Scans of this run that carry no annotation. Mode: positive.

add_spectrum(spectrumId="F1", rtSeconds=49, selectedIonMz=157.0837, peaks={157.0841: 100, 140.0592: 12, 111.0765: 9, 106.9951: 10, 101.0890: 11})

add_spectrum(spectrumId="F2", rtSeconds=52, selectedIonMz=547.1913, peaks={365.1133: 3, 339.1030: 4, 339.0716: 4, 338.1062: 30, 338.0555: 3, 337.1022: 100, 337.0393: 8, 234.0778: 4, 233.0780: 15, 180.9949: 3, 157.0765: 2, 97.0947: 2})

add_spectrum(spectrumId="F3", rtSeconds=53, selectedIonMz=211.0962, peaks={211.0939: 58, 197.0023: 13, 171.0186: 9, 168.1385: 10, 167.0700: 10, 150.0648: 13, 149.0594: 100, 149.0276: 16, 123.0455: 14, 109.1068: 19, 106.0364: 12, 105.0317: 62})

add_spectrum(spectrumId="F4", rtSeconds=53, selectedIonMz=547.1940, peaks={544.0658: 2, 429.1306: 2, 427.0899: 2, 339.0900: 3, 338.1110: 24, 337.1039: 100, 336.9883: 5, 336.0214: 2, 323.2566: 2, 284.0139: 2, 233.0754: 13, 233.0322: 4, 176.9773: 2})

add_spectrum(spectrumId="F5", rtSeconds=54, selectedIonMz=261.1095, peaks={261.1085: 100, 244.1113: 6, 231.0405: 8, 222.8228: 11, 207.1227: 9, 207.0554: 9, 186.9994: 5, 102.0582: 9, 96.0839: 5})

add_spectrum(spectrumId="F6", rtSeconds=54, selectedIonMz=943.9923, peaks={942.0161: 49, 902.8992: 71, 902.0607: 100, 902.0090: 61, 773.6827: 37, 769.9488: 84, 664.3590: 73, 608.2491: 80, 480.4626: 92, 461.9619: 37, 446.8810: 49, 420.9355: 49, 342.8528: 51, 337.1252: 90, 337.0836: 41, 318.9564: 82, 292.9245: 78, 254.0468: 78})

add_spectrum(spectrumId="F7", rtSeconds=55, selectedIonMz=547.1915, peaks={425.0133: 2, 386.0528: 2, 378.1918: 3, 350.9943: 3, 346.0535: 2, 340.1334: 3, 339.0872: 3, 338.1090: 21, 337.1026: 100, 337.0023: 3, 274.7831: 4, 273.1011: 3, 235.0542: 2, 234.0804: 4, 233.0759: 23, 232.1731: 3, 219.0196: 4, 151.9797: 4})

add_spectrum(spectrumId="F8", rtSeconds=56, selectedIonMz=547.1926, peaks={399.1194: 3, 339.1112: 5, 338.1094: 14, 337.1811: 3, 337.1034: 100, 337.0095: 4, 336.9490: 2, 314.0503: 2, 260.1055: 3, 233.0804: 14, 233.0335: 3, 209.0773: 3, 207.0512: 3})

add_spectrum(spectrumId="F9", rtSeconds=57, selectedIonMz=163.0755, peaks={163.0775: 100, 119.0545: 17, 106.0379: 17, 105.0322: 72})

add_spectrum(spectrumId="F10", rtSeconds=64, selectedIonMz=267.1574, peaks={267.1588: 100, 251.1952: 22, 251.1724: 24, 207.1701: 11, 199.0590: 9, 197.1207: 12, 195.1713: 14, 187.0735: 17, 179.0026: 13, 161.1188: 22, 105.0387: 14})

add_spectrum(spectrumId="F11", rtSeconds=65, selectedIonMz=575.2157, peaks={556.1034: 5, 534.0130: 4, 516.3545: 5, 366.1421: 18, 365.1249: 100, 364.9923: 5, 338.1057: 13, 337.1015: 48, 317.0823: 5, 313.0199: 4, 300.9456: 4, 275.8876: 4, 269.0176: 4, 265.1488: 6, 262.1095: 7, 261.1117: 34, 242.0908: 4, 233.0734: 4})

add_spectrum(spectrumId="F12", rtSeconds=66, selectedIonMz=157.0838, peaks={157.0812: 100, 141.0912: 15, 125.0511: 12, 99.0466: 13, 97.0664: 9})

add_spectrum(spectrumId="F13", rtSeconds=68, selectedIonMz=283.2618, peaks={283.2584: 62, 265.2443: 73, 253.1524: 24, 248.2484: 41, 247.2456: 100, 182.0922: 25, 181.1514: 34, 155.1741: 27, 149.0649: 33, 139.1157: 24, 135.1109: 27, 129.1272: 27, 125.1041: 36, 115.0735: 31, 104.9993: 24, 98.0706: 26, 97.0645: 55, 83.0664: 29})

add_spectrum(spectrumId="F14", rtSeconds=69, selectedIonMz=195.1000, peaks={170.9643: 80, 160.9945: 53, 141.0905: 91, 134.0979: 70, 119.0206: 51, 116.0032: 100, 106.9094: 21})

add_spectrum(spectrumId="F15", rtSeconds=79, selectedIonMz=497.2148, peaks={389.9508: 4, 365.1340: 8, 339.0427: 8, 338.1183: 22, 338.0868: 15, 337.1045: 100, 337.0173: 9, 336.6549: 4, 335.1661: 3, 335.1275: 4, 321.2771: 4, 303.0631: 4, 285.1348: 3, 267.0565: 6, 261.1121: 4, 233.0742: 3, 227.0257: 5, 167.0718: 6})

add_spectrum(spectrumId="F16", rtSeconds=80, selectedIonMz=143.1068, peaks={143.1030: 100, 125.0961: 62, 109.0873: 13, 107.0886: 18, 97.1018: 18})

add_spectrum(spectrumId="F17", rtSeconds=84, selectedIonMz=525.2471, peaks={508.0142: 7, 367.1440: 7, 366.1288: 21, 365.1353: 100, 365.0452: 8, 347.0558: 6, 338.0952: 11, 337.1038: 19, 317.2015: 6, 315.0084: 6, 289.0752: 6, 283.0287: 6, 247.1011: 7, 233.0783: 6, 229.0715: 9, 229.0424: 5, 217.0780: 7, 142.9377: 5})

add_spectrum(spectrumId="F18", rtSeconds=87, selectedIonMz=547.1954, peaks={415.0689: 3, 407.0550: 3, 365.1286: 2, 339.1035: 4, 338.1089: 20, 337.1063: 100, 337.0612: 19, 336.9618: 2, 285.0476: 2, 265.1326: 3, 235.0944: 2, 235.0710: 2, 234.0797: 9, 233.0787: 10, 233.0270: 3, 230.0851: 3})

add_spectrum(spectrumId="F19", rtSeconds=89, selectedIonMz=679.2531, peaks={367.1527: 3, 366.1350: 19, 365.1352: 100, 365.0232: 3, 339.0986: 3, 338.1064: 8, 337.1035: 70, 336.9912: 3})

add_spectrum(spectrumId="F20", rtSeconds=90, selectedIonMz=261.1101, peaks={261.1068: 100, 258.0190: 3, 256.2690: 4, 232.0486: 7, 227.1268: 14, 217.0825: 7, 183.1012: 9, 175.0496: 4, 139.0094: 13, 85.1045: 14})

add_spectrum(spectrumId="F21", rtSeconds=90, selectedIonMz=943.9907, peaks={884.9679: 17, 789.9812: 36, 785.1141: 29, 677.9780: 75, 663.2976: 19, 662.3676: 36, 622.1337: 19, 618.1414: 53, 607.2676: 76, 565.9634: 47, 560.6614: 36, 545.8981: 40, 364.8881: 72, 337.0929: 100, 305.8993: 40})

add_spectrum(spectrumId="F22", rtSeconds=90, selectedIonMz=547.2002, peaks={414.1838: 3, 407.0459: 3, 401.9864: 2, 366.1433: 4, 365.1244: 2, 339.1113: 3, 338.1080: 18, 338.0702: 3, 338.0233: 2, 337.1038: 100, 337.0168: 3, 336.9424: 2, 300.1075: 2, 284.0265: 2, 249.9087: 2, 233.0755: 16, 233.0210: 6})

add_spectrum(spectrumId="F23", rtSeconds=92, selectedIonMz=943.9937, peaks={943.9904: 100, 901.9405: 8, 669.8839: 7, 621.2698: 9, 610.9931: 5, 588.0350: 11, 586.9844: 5, 564.9518: 10, 550.4351: 10, 454.9187: 7, 414.1137: 5, 365.1226: 6, 295.1394: 11, 259.1179: 7, 233.0766: 5, 228.9009: 5, 204.0431: 5, 183.0953: 7})

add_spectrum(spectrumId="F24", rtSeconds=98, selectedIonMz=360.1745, peaks={357.2311: 10, 357.1673: 9, 343.1438: 10, 339.2099: 12, 333.2683: 8, 301.1544: 9, 265.2583: 11, 215.1076: 12, 203.0703: 14, 197.0119: 9, 186.9761: 11, 167.0286: 9, 165.0809: 10, 164.0790: 29, 163.0749: 100, 155.0670: 18, 123.0395: 8, 105.0317: 13})

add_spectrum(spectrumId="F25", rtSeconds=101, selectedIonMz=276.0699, peaks={276.0669: 100, 273.1298: 7, 259.1743: 16, 259.1243: 11, 259.1030: 9, 259.0612: 10, 258.0581: 16, 258.0337: 9, 232.0736: 14, 231.1677: 12, 219.0379: 10, 203.0488: 15, 193.1011: 10, 191.0763: 10, 190.0387: 15, 185.0602: 14, 121.0276: 10})

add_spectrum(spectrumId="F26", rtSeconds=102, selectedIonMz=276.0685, peaks={276.0668: 100, 258.0623: 6, 258.0334: 13, 256.0875: 5, 181.1484: 12, 162.9892: 7, 126.1020: 16, 81.0649: 17})

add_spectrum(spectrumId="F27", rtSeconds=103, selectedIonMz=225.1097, peaks={225.1100: 100, 198.0166: 21, 190.9695: 20, 189.1678: 19, 181.0805: 16, 163.0364: 14, 107.0896: 20, 107.0512: 20, 105.0376: 11})

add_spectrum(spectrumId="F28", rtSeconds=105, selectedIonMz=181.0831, peaks={164.1451: 100})

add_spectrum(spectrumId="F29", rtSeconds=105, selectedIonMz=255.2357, peaks={255.2325: 9, 240.0708: 15, 239.1467: 100, 238.1180: 13, 237.2171: 14, 231.0288: 19, 230.9512: 17, 191.0390: 5, 187.1653: 25, 179.0429: 12, 163.1554: 20, 163.0830: 7, 157.1043: 30, 149.0600: 26, 105.0335: 22, 99.0841: 20})

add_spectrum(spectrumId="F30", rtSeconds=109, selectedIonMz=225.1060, peaks={207.1281: 72, 207.0635: 41, 206.1182: 45, 206.0673: 20, 190.0739: 23, 181.0433: 100, 178.1210: 38, 167.0992: 27, 145.0597: 41, 101.0593: 15})

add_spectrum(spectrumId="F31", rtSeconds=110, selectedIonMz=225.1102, peaks={225.1064: 100, 219.0336: 5, 191.1120: 12, 171.0967: 9, 164.0791: 10, 160.9858: 12, 155.0712: 15, 139.0797: 17, 125.1389: 11, 125.1048: 8, 105.0347: 13, 76.0441: 10})

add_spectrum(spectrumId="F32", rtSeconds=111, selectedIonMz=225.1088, peaks={225.1111: 100, 209.1258: 11, 209.0745: 12, 208.0872: 12, 207.1385: 14, 207.0997: 4, 199.1448: 10, 164.0648: 12, 161.1000: 13, 159.9695: 10, 140.9627: 12, 121.0246: 11})

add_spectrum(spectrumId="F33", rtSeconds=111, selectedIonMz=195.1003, peaks={195.1039: 100, 191.1765: 14, 176.1088: 18, 107.0496: 13})

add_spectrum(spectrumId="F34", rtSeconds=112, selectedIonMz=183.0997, peaks={183.0958: 100, 177.9811: 24, 167.1067: 20, 165.0923: 14, 159.9660: 21, 159.9402: 12, 155.0533: 11, 141.9468: 16, 141.9201: 10, 137.0922: 10, 133.0198: 10, 125.0104: 11, 123.0887: 11, 109.1015: 10, 99.0471: 10, 97.9664: 13, 95.0904: 13, 93.0683: 9})

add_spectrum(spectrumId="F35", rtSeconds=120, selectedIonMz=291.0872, peaks={265.0269: 21, 261.0694: 23, 238.0478: 31, 233.1067: 25, 231.0621: 20, 230.1163: 21, 213.0802: 19, 208.9833: 25, 207.0740: 36, 207.0487: 23, 181.0467: 26, 165.0575: 41, 163.0424: 29, 148.0461: 21, 148.0286: 24, 139.0414: 100, 123.0392: 32, 104.9926: 22})

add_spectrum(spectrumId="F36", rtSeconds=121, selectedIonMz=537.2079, peaks={366.1413: 3, 365.1153: 6, 355.1965: 4, 339.1192: 5, 338.1058: 32, 337.7598: 3, 337.1057: 100, 331.1811: 4, 330.1017: 3, 326.2032: 6, 303.0035: 4, 280.1324: 3, 261.1472: 4, 255.0548: 4, 243.0926: 5, 225.1120: 11, 223.1019: 4, 181.1665: 4})

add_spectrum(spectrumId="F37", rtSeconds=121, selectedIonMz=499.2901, peaks={499.2903: 100, 425.2218: 13, 345.1809: 11, 338.1025: 16, 337.0843: 19, 336.9877: 12, 328.2094: 24, 327.2035: 32, 261.1203: 14, 256.1724: 33, 256.0970: 12, 244.1305: 26, 228.1717: 13, 173.0936: 98, 157.1026: 11, 145.0623: 11, 138.0944: 14, 80.9507: 11})

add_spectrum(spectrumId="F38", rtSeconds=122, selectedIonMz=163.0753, peaks={146.0907: 43, 105.0395: 100, 100.4232: 22})

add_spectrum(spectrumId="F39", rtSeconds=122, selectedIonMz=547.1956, peaks={507.1366: 2, 395.0509: 2, 389.1460: 3, 371.1316: 3, 339.2301: 2, 339.1152: 7, 338.1086: 21, 337.1038: 100, 267.0150: 2, 264.9974: 2, 233.0775: 18, 232.9400: 3, 219.0813: 2})

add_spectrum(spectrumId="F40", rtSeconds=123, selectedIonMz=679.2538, peaks={467.1996: 3, 367.1432: 6, 366.1375: 21, 365.1338: 100, 338.1131: 12, 337.1035: 53, 243.1018: 3})

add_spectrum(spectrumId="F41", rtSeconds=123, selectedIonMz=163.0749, peaks={163.0762: 100, 105.0349: 17})

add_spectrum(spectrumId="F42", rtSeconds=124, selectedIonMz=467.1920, peaks={465.3047: 80, 465.0170: 56, 451.1024: 76, 417.0046: 51, 365.0961: 60, 305.2193: 68, 287.1315: 79, 287.0934: 51, 282.0637: 67, 241.0906: 81, 237.1090: 61, 235.0953: 64, 203.0060: 53, 190.1280: 62, 187.0898: 60, 133.0755: 100, 106.0633: 78, 102.0253: 55})

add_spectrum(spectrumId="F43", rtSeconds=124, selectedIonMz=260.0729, peaks={260.0742: 100, 258.0604: 1, 242.1760: 4, 242.0668: 8, 225.1499: 1, 217.1035: 1, 200.0720: 2, 199.0254: 1, 189.9834: 1, 182.0995: 2, 175.0428: 2, 173.0342: 1, 168.0711: 1, 165.0893: 1, 159.0653: 1, 130.0519: 2, 105.0297: 1, 98.9662: 1})

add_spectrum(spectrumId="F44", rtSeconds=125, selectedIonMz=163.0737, peaks={163.0724: 100, 144.1374: 23, 135.3990: 3, 105.0331: 34})

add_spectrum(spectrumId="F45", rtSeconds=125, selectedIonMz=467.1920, peaks={467.1906: 100, 452.2568: 7, 427.2565: 8, 374.1233: 7, 360.2060: 11, 348.1473: 8, 313.1331: 8, 285.1400: 8, 268.1672: 9, 267.1389: 9, 259.0735: 9, 257.1297: 8, 254.1498: 7, 244.1697: 10, 238.0687: 7, 224.0630: 6, 222.0859: 8, 124.0850: 7})

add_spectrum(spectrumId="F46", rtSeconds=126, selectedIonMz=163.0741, peaks={163.0702: 100, 148.0766: 11, 145.0330: 5, 139.9846: 14, 112.1136: 5, 108.8570: 5, 105.0369: 47, 105.0066: 17, 104.9918: 11})

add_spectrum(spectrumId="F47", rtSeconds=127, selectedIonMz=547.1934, peaks={385.0921: 3, 373.0950: 2, 349.1855: 3, 340.1227: 3, 339.1202: 3, 338.0928: 20, 337.1039: 100, 258.0954: 4, 253.0681: 5, 234.0765: 3, 233.0751: 13, 231.0381: 3, 222.0716: 4, 204.1582: 9, 204.1259: 4, 202.1391: 3, 199.0830: 3, 185.0548: 2})

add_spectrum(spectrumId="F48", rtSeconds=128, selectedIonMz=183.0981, peaks={183.0977: 100, 165.0956: 16, 159.9606: 22, 153.0564: 22, 147.1169: 12, 142.0159: 4, 123.0875: 15, 113.9596: 14, 108.0738: 23, 99.0469: 18, 97.9627: 10, 97.0627: 18})

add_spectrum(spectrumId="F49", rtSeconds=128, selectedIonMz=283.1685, peaks={267.1641: 43, 266.2231: 40, 265.2551: 100, 247.2265: 63, 239.1133: 50, 239.0900: 42, 219.1786: 50, 214.0980: 42, 179.1082: 54, 177.1619: 43, 163.1426: 63, 160.9894: 40, 135.0747: 49, 125.0999: 37, 123.0772: 53, 105.0384: 40, 99.0824: 46, 95.0400: 39})

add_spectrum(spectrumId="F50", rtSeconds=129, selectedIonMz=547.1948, peaks={544.2156: 2, 339.1091: 3, 338.1069: 21, 337.1047: 100, 234.1331: 2, 234.1001: 3, 233.1259: 4, 233.0772: 12, 212.1273: 2, 204.1553: 6, 185.0866: 2})

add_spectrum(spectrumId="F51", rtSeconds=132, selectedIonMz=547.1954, peaks={511.1417: 3, 401.0759: 3, 365.1274: 7, 344.1395: 3, 339.0963: 3, 338.1022: 21, 337.1026: 100, 308.1422: 3, 291.0487: 3, 242.9885: 3, 233.0762: 21, 222.0860: 3, 219.0557: 3, 202.0631: 3, 186.1528: 3, 183.0108: 3, 149.0562: 3, 132.1036: 3})

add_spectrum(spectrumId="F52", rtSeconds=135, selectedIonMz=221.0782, peaks={221.0814: 100, 203.1222: 13, 192.0810: 7, 188.1161: 8, 163.0901: 11})

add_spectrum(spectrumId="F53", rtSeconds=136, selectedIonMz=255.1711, peaks={252.0871: 24, 239.1249: 25, 237.1897: 19, 229.0303: 17, 219.2126: 18, 219.1889: 19, 219.1387: 17, 191.1193: 18, 183.1016: 93, 165.0905: 100, 163.0750: 57, 137.0576: 19, 137.0304: 32, 133.0657: 41, 122.0334: 21, 117.0958: 42, 113.0472: 18, 95.0493: 16})

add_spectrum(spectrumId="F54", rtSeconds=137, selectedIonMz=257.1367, peaks={233.0300: 10, 221.1170: 20, 221.0191: 11, 203.1012: 10, 184.1026: 9, 183.0981: 66, 181.0748: 11, 181.0463: 9, 177.0727: 9, 173.1429: 9, 166.0944: 13, 165.0880: 62, 164.0799: 14, 163.0730: 20, 137.0600: 100, 134.0743: 9, 133.0645: 40, 99.0445: 9})

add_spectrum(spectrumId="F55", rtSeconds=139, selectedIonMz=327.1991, peaks={327.1953: 100, 325.2005: 53, 325.1670: 54, 325.1098: 60, 285.0445: 33, 267.0755: 33, 215.0069: 30, 204.9992: 38, 182.0722: 34, 177.1076: 39, 171.0545: 38, 153.0877: 41, 149.0330: 33, 133.0888: 71, 126.0681: 32, 107.0679: 42, 99.0708: 57, 89.0494: 53})

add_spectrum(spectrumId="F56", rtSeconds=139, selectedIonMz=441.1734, peaks={441.1677: 100, 353.1341: 10, 303.9472: 10, 301.1915: 10, 299.1820: 10, 285.0086: 11, 277.1083: 13, 276.0710: 10, 269.0287: 10, 241.1385: 10, 234.0958: 11, 234.0629: 12, 233.0711: 36, 228.1474: 10, 213.1399: 10, 206.9986: 14, 130.0934: 10, 123.0546: 11})

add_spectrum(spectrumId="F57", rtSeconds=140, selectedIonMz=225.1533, peaks={225.1551: 100, 209.1451: 10, 209.0626: 12, 207.1389: 67, 207.0613: 11, 191.1404: 26, 191.0347: 9, 189.1255: 14, 179.1543: 19, 159.9734: 14, 156.0590: 17, 139.1108: 20, 125.0884: 16, 123.1169: 60, 123.0003: 13, 121.1054: 12, 95.0856: 13, 85.0279: 17})

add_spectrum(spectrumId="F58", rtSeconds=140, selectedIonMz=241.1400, peaks={241.1408: 100, 239.0234: 8, 238.0365: 5, 223.1687: 9, 223.1299: 4, 209.0726: 12, 207.0904: 9, 194.0763: 6, 187.1069: 8, 183.1128: 10, 176.9354: 4, 164.0714: 9, 147.0737: 7, 127.0460: 14, 121.1029: 9, 99.0363: 9, 95.0757: 7})

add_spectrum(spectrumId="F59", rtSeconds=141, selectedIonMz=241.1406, peaks={239.1154: 51, 231.0220: 43, 223.1365: 100, 219.1828: 35, 211.1252: 49, 207.1382: 57, 207.1212: 50, 188.0003: 48, 181.0531: 35, 177.0925: 31, 167.1052: 34, 165.0810: 47, 164.0813: 100, 125.0999: 54, 121.0370: 32, 115.0786: 52})

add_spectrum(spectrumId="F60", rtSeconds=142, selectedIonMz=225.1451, peaks={221.9791: 29, 213.9788: 30, 209.1612: 22, 208.1403: 41, 207.1455: 64, 181.1240: 32, 181.0526: 100, 163.0771: 34, 151.1139: 30, 147.1144: 35, 141.1329: 9, 140.0406: 24, 123.1085: 38, 118.9217: 26, 93.0755: 37})

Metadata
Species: Homo sapiens
Acquired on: maXis
Treatment: decomposition of donor body outdoors
Extract: 80% methanol
Method: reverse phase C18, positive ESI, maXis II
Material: skin swab
Clinical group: deceased
Data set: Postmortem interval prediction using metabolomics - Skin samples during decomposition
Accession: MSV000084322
